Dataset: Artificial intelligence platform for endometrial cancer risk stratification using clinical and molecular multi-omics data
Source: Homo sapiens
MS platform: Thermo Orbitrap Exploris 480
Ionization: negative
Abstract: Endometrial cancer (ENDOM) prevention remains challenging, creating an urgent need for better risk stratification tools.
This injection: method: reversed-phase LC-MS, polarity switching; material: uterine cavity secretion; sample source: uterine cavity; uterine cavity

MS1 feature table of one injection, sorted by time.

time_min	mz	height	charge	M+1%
10.83	209.004	5.1e5	-	-
10.83	506.325	5.1e5	-	-
10.85	291.007	1.0e6	-	-
10.85	373.011	9.9e5	-	-
10.85	129.976	8.1e5	-	-
10.85	271.228	7.0e5	-	-
10.85	87.045	5.2e5	-	-
10.85	269.212	5.1e5	-	-
10.86	101.061	1.6e6	-	-
10.86	332.996	6.4e5	-	-
10.87	116.972	1.8e6	-	-
10.87	124.007	1.7e6	-	-
10.87	158.939	9.0e5	-	-
10.87	119.947	7.6e5	-	-
10.89	88.988	9.1e5	-	-
10.89	347.012	8.7e5	-	-
10.89	274.976	7.2e5	-	-
10.89	73.030	6.5e5	-	-
10.90	356.979	6.2e5	-	-
10.92	96.970	2.2e6	-	-
10.96	161.011	5.5e5	1	14
10.97	187.010	1.2e6	1	15
10.97	365.032	9.4e5	1	23
10.97	447.035	5.2e5	-	-
10.98	283.029	2.4e6	1	18
10.99	359.015	1.7e6	1	23
10.99	284.990	9.4e5	-	-
11.00	366.993	7.4e5	-	-
11.00	448.996	6.4e5	-	-
11.00	334.977	6.1e5	-	-
11.00	176.988	5.9e5	-	-
11.00	360.976	5.8e5	-	-
11.01	202.987	5.3e6	1	5
11.01	374.992	4.5e6	1	11
11.01	381.009	3.8e6	-	-
11.01	89.024	2.5e6	-	-
11.01	220.996	1.8e6	1	8
11.01	231.978	1.1e6	1	8
11.01	340.994	8.6e5	-	-
11.01	103.040	7.3e5	-	-
11.01	538.998	7.2e5	1	20
11.01	369.276	7.1e5	-	-
11.02	456.995	1.2e6	1	15
11.02	545.015	7.3e5	-	-
11.02	143.991	5.2e5	-	-
11.03	316.979	5.1e5	-	-
11.05	234.976	5.8e6	1	4
11.05	235.973	1.6e6	-	-
11.06	217.014	5.4e5	-	-
11.07	96.970	1.5e6	-	-
11.08	74.025	3.0e6	1	3
11.12	89.024	2.5e6	-	-
11.13	96.970	1.5e6	-	-
11.13	103.040	8.2e5	-	-
11.18	96.970	1.3e6	-	-
11.18	116.972	7.7e5	-	-
11.19	78.959	1.1e6	-	-
11.20	115.921	9.1e5	-	-
11.21	89.024	3.0e6	-	-
11.22	103.040	8.3e5	-	-
11.29	103.040	8.0e5	-	-
11.32	78.959	1.0e6	-	-
11.35	116.972	7.5e5	-	-
11.39	89.024	3.0e6	-	-
11.44	78.959	1.2e6	-	-
11.47	96.970	1.7e6	-	-
11.48	89.024	3.1e6	-	-
11.54	96.960	1.8e6	-	-
11.55	92.928	9.2e5	-	-
11.55	94.925	6.1e5	-	-
11.64	116.929	3.3e6	-	-
11.64	96.960	1.8e6	-	-
11.69	89.024	3.2e6	-	-
11.77	89.024	3.2e6	-	-
11.90	89.024	3.4e6	-	-
11.96	115.921	5.4e5	-	-
